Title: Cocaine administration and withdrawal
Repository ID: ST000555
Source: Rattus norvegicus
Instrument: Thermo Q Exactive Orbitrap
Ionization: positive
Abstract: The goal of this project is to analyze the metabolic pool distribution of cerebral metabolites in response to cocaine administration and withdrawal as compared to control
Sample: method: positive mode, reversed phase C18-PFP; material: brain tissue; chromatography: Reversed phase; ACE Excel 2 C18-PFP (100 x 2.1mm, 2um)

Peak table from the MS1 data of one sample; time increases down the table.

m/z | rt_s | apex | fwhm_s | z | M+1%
581.9 | 153 | 7.8e4 | 3 | - | -
444.7 | 153 | 7.2e4 | 2 | - | -
442.4 | 153 | 6.7e4 | 3 | - | -
648.3 | 153 | 5.5e4 | 2 | - | -
658.6 | 153 | 4.9e4 | 2 | - | -
351.0 | 153 | 4.7e4 | 2 | - | -
463.8 | 153 | 4.7e4 | 3 | - | -
622.3 | 153 | 4.6e4 | 3 | - | -
406.1 | 153 | 4.4e4 | 2 | - | -
649.3 | 153 | 4.3e4 | 2 | - | -
560.8 | 153 | 4.3e4 | 3 | - | -
564.9 | 153 | 4.1e4 | 2 | - | -
602.8 | 153 | 4.0e4 | 3 | - | -
594.7 | 153 | 3.9e4 | 3 | - | -
317.1 | 153 | 3.8e4 | 3 | - | -
801.4 | 153 | 3.8e4 | 2 | - | -
586.9 | 153 | 3.7e4 | 2 | - | -
736.3 | 153 | 3.7e4 | 3 | 1 | 46
366.4 | 153 | 3.7e4 | 3 | - | -
277.3 | 153 | 3.6e4 | 3 | - | -
367.2 | 153 | 3.6e4 | 3 | - | -
402.4 | 153 | 3.6e4 | 4 | - | -
883.2 | 153 | 3.5e4 | 2 | - | -
689.7 | 153 | 3.4e4 | 2 | - | -
516.8 | 153 | 3.2e4 | 3 | - | -
686.4 | 153 | 3.2e4 | 2 | - | -
637.2 | 153 | 3.0e4 | 9 | - | -
110.2 | 154 | 1.1e5 | 3 | - | -
591.1 | 154 | 1.0e5 | 3 | - | -
302.0 | 154 | 7.9e4 | 2 | 1 | 30
589.9 | 154 | 7.1e4 | 2 | - | -
597.4 | 154 | 6.0e4 | 4 | - | -
657.7 | 154 | 5.6e4 | 3 | - | -
588.8 | 154 | 5.1e4 | 3 | - | -
443.4 | 154 | 4.1e4 | 4 | - | -
654.8 | 154 | 4.0e4 | 1 | - | -
384.2 | 154 | 3.9e4 | 3 | - | -
578.2 | 154 | 3.8e4 | 4 | - | -
611.2 | 154 | 3.7e4 | 4 | - | -
840.2 | 154 | 3.6e4 | 2 | - | -
593.0 | 154 | 3.1e4 | 8 | - | -
385.7 | 154 | 1.3e5 | 2 | 1 | 36
605.9 | 154 | 1.0e5 | 2 | - | -
723.9 | 154 | 9.9e4 | 2 | - | -
444.3 | 154 | 9.6e4 | 3 | - | -
596.2 | 154 | 7.7e4 | 2 | - | -
803.1 | 154 | 7.5e4 | 1 | 1 | 29
373.2 | 154 | 6.1e4 | 3 | - | -
630.6 | 154 | 5.2e4 | 3 | - | -
626.8 | 154 | 4.7e4 | 3 | - | -
623.3 | 154 | 4.0e4 | 3 | - | -
245.1 | 154 | 3.8e4 | 3 | - | -
900.3 | 154 | 3.5e4 | 3 | - | -
757.8 | 154 | 3.0e4 | 3 | - | -
316.1 | 155 | 9.2e4 | 3 | - | -
535.9 | 155 | 8.9e4 | 2 | 1 | 52
724.4 | 155 | 4.8e4 | 3 | - | -
318.2 | 155 | 4.2e4 | 4 | - | -
483.4 | 155 | 3.9e4 | 3 | 1 | 27
843.3 | 155 | 3.4e4 | 1 | 1 | 54
393.2 | 155 | 3.2e4 | 6 | - | -
512.3 | 155 | 3.7e4 | 3 | - | -
217.1 | 155 | 1.2e5 | 2 | - | -
95.8 | 155 | 1.0e5 | 2 | - | -
584.1 | 155 | 9.2e4 | 3 | - | -
778.4 | 155 | 6.5e4 | 2 | - | -
341.4 | 155 | 6.4e4 | 2 | - | -
817.8 | 155 | 4.6e4 | 2 | - | -
218.1 | 155 | 4.1e4 | 3 | - | -
291.3 | 155 | 3.7e4 | 2 | - | -
665.9 | 155 | 3.4e4 | 3 | - | -
566.2 | 155 | 3.3e4 | 4 | - | -
524.0 | 156 | 7.0e4 | 4 | - | -
701.4 | 156 | 3.2e4 | 2 | 1 | 60
401.0 | 156 | 1.5e5 | 2 | - | -
399.2 | 156 | 8.8e4 | 4 | - | -
481.2 | 156 | 8.1e4 | 2 | - | -
531.7 | 156 | 6.9e4 | 3 | 1 | 39
305.3 | 156 | 5.2e4 | 2 | - | -
161.2 | 156 | 3.7e4 | 5 | - | -
158.2 | 157 | 4.8e4 | 2 | - | -
709.5 | 157 | 4.6e4 | 2 | - | -
721.0 | 157 | 4.4e4 | 5 | - | -
424.2 | 157 | 4.0e4 | 4 | - | -
486.4 | 157 | 3.3e4 | 4 | - | -
711.0 | 157 | 1.5e5 | 2 | - | -
947.4 | 157 | 1.2e5 | 2 | 1 | 71
764.0 | 157 | 4.5e4 | 3 | - | -
242.4 | 157 | 4.4e4 | 2 | - | -
648.0 | 157 | 3.5e4 | 2 | - | -
195.2 | 157 | 9.7e4 | 6 | - | -
956.9 | 157 | 9.5e4 | 2 | - | -
413.9 | 157 | 7.7e4 | 2 | - | -
485.9 | 157 | 5.8e4 | 2 | - | -
909.0 | 157 | 4.9e4 | 2 | - | -
712.5 | 157 | 3.8e4 | 6 | - | -
415.0 | 158 | 1.3e5 | 2 | - | -
718.0 | 158 | 9.5e4 | 2 | - | -
607.4 | 158 | 6.1e4 | 4 | - | -
663.4 | 158 | 4.8e4 | 4 | - | -
312.3 | 158 | 4.4e4 | 2 | - | -
610.6 | 158 | 3.0e4 | 2 | - | -
400.0 | 158 | 1.5e5 | 3 | - | -
311.3 | 158 | 5.3e4 | 2 | - | -
566.2 | 158 | 3.2e4 | 3 | - | -
320.9 | 158 | 3.1e4 | 3 | - | -
956.2 | 158 | 1.4e5 | 3 | - | -
295.2 | 158 | 1.1e5 | 2 | 1 | 25
600.3 | 158 | 7.0e4 | 2 | - | -
514.8 | 158 | 6.0e4 | 3 | - | -
327.3 | 158 | 4.8e4 | 2 | - | -
754.8 | 158 | 3.7e4 | 4 | - | -
725.1 | 159 | 1.5e5 | 2 | - | -
195.9 | 159 | 1.2e5 | 8 | - | -
720.3 | 159 | 1.2e5 | 2 | - | -
900.0 | 159 | 1.0e5 | 2 | - | -
427.1 | 159 | 6.5e4 | 3 | - | -
911.3 | 159 | 5.9e4 | 4 | - | -
966.1 | 159 | 5.9e4 | 3 | - | -
852.7 | 159 | 5.3e4 | 5 | - | -
775.1 | 159 | 4.9e4 | 2 | - | -
872.7 | 159 | 3.4e4 | 4 | - | -
731.1 | 159 | 3.2e4 | 3 | - | -
725.7 | 159 | 3.1e4 | 7 | - | -
580.3 | 159 | 1.0e5 | 3 | 1 | 32
690.9 | 159 | 7.4e4 | 2 | 1 | 36
834.5 | 159 | 7.1e4 | 4 | - | -
502.3 | 159 | 5.9e4 | 4 | - | -
209.2 | 159 | 4.9e4 | 8 | - | -
767.3 | 159 | 4.2e4 | 3 | - | -
518.9 | 159 | 3.2e4 | 2 | - | -
558.0 | 159 | 3.2e4 | 2 | - | -
375.1 | 160 | 6.0e4 | 2 | - | -
523.6 | 160 | 4.2e4 | 2 | - | -
757.0 | 160 | 1.3e5 | 1 | 1 | 43
784.7 | 160 | 1.1e5 | 2 | 1 | 52
765.5 | 160 | 8.9e4 | 2 | - | -
835.2 | 160 | 6.1e4 | 2 | 1 | 70
705.6 | 160 | 4.5e4 | 1 | 1 | 46
596.0 | 160 | 3.5e4 | 3 | - | -
629.2 | 160 | 3.4e4 | 5 | - | -
651.7 | 160 | 3.1e4 | 3 | - | -
757.6 | 160 | 1.0e5 | 3 | - | -
836.6 | 160 | 5.7e4 | 2 | - | -
689.8 | 160 | 4.3e4 | 5 | - | -
853.6 | 160 | 3.3e4 | 3 | - | -
700.5 | 160 | 3.2e4 | 3 | 1 | 59
733.6 | 160 | 3.1e4 | 3 | - | -
529.8 | 160 | 3.0e4 | 3 | - | -
273.1 | 160 | 3.0e4 | 2 | - | -
523.0 | 161 | 3.3e4 | 1 | - | -
488.6 | 161 | 9.2e4 | 4 | - | -
95.7 | 161 | 8.1e4 | 3 | - | -
262.1 | 161 | 4.7e4 | 2 | - | -
391.1 | 161 | 3.8e4 | 2 | - | -
670.3 | 161 | 3.3e4 | 3 | - | -
565.6 | 161 | 3.0e4 | 2 | - | -
449.8 | 162 | 7.0e4 | 1 | - | -
651.0 | 162 | 6.7e4 | 4 | - | -
855.7 | 162 | 6.4e4 | 4 | - | -
212.2 | 162 | 5.2e4 | 6 | - | -
461.0 | 162 | 4.0e4 | 3 | 1 | 36
976.3 | 162 | 3.4e4 | 2 | - | -
729.5 | 162 | 3.0e4 | 3 | - | -
177.1 | 162 | 3.0e4 | 8 | - | -
831.6 | 162 | 9.8e4 | 2 | 1 | 36
674.3 | 162 | 6.7e4 | 2 | - | -
643.9 | 162 | 4.8e4 | 2 | - | -
724.3 | 162 | 4.7e4 | 3 | - | -
289.1 | 162 | 4.6e4 | 3 | - | -
764.4 | 162 | 4.5e4 | 6 | - | -
349.2 | 162 | 4.3e4 | 5 | - | -
797.5 | 162 | 3.2e4 | 3 | - | -
539.3 | 162 | 9.7e4 | 2 | - | -
243.1 | 162 | 9.6e4 | 3 | 1 | 26
438.2 | 162 | 8.0e4 | 3 | - | -
345.8 | 162 | 7.5e4 | 2 | - | -
663.8 | 162 | 5.9e4 | 2 | - | -
357.2 | 162 | 5.5e4 | 3 | - | -
350.2 | 162 | 5.0e4 | 6 | - | -
89.3 | 162 | 4.8e4 | 3 | - | -
459.2 | 162 | 4.4e4 | 2 | - | -
814.3 | 162 | 4.4e4 | 2 | - | -
607.8 | 162 | 4.0e4 | 2 | - | -
721.0 | 162 | 3.8e4 | 6 | - | -
372.0 | 162 | 3.6e4 | 2 | - | -
807.0 | 162 | 3.2e4 | 2 | - | -
312.8 | 162 | 3.2e4 | 2 | - | -
597.9 | 163 | 1.1e5 | 2 | - | -
367.7 | 163 | 1.0e5 | 2 | - | -
288.4 | 163 | 9.4e4 | 3 | - | -
348.0 | 163 | 9.1e4 | 2 | - | -
156.1 | 163 | 7.7e4 | 2 | - | -
898.7 | 163 | 7.3e4 | 2 | - | -
749.3 | 163 | 6.0e4 | 4 | - | -
820.3 | 163 | 5.5e4 | 2 | 1 | 48
822.5 | 163 | 5.3e4 | 2 | - | -
290.8 | 163 | 5.0e4 | 2 | - | -
724.7 | 163 | 5.0e4 | 3 | - | -
229.4 | 163 | 4.9e4 | 2 | - | -
